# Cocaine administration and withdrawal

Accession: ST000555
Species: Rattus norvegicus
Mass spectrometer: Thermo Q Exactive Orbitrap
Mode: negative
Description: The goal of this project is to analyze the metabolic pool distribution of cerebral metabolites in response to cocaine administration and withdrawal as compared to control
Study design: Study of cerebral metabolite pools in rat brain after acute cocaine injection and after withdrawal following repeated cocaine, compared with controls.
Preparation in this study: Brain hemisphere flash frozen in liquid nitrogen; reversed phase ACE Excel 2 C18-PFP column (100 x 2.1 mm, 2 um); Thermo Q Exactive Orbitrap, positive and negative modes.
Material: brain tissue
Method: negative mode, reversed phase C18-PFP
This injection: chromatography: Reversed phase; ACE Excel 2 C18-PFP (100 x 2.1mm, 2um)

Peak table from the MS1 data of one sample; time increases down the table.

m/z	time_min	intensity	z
229.1	4.89	1.9e4	-
837.9	4.89	1.4e4	-
481.1	4.89	1.2e4	-
491.3	4.89	9.7e3	-
374.3	4.89	7.3e3	-
381.1	4.90	3.2e4	-
380.2	4.90	1.3e4	-
257.2	4.90	1.3e4	-
195.2	4.90	1.1e4	-
379.4	4.90	9.4e3	-
802.5	4.90	8.5e3	-
462.3	4.90	8.4e3	-
550.4	4.90	6.2e3	-
381.2	4.91	2.4e4	-
187.3	4.91	1.8e4	-
335.2	4.91	1.6e4	-
281.2	4.91	1.4e4	1
890.3	4.91	7.3e3	-
445.3	4.91	7.3e3	-
433.3	4.91	1.3e4	-
535.4	4.92	1.5e4	-
183.2	4.92	1.0e4	-
964.8	4.92	9.2e3	1
483.2	4.92	7.8e3	-
260.1	4.92	7.0e3	-
323.2	4.93	6.7e3	-
263.2	4.93	6.0e3	-
250.2	4.94	1.4e4	-
491.0	4.95	2.1e4	-
253.2	4.95	2.0e4	-
265.1	4.95	1.5e4	1
371.2	4.95	8.9e3	-
254.3	4.95	6.6e3	-
319.3	4.96	1.8e4	-
207.0	4.96	1.1e4	-
339.4	4.97	2.0e4	-
399.3	4.97	1.6e4	-
309.2	4.97	1.4e4	-
457.3	4.97	9.8e3	1
451.3	4.97	8.9e3	-
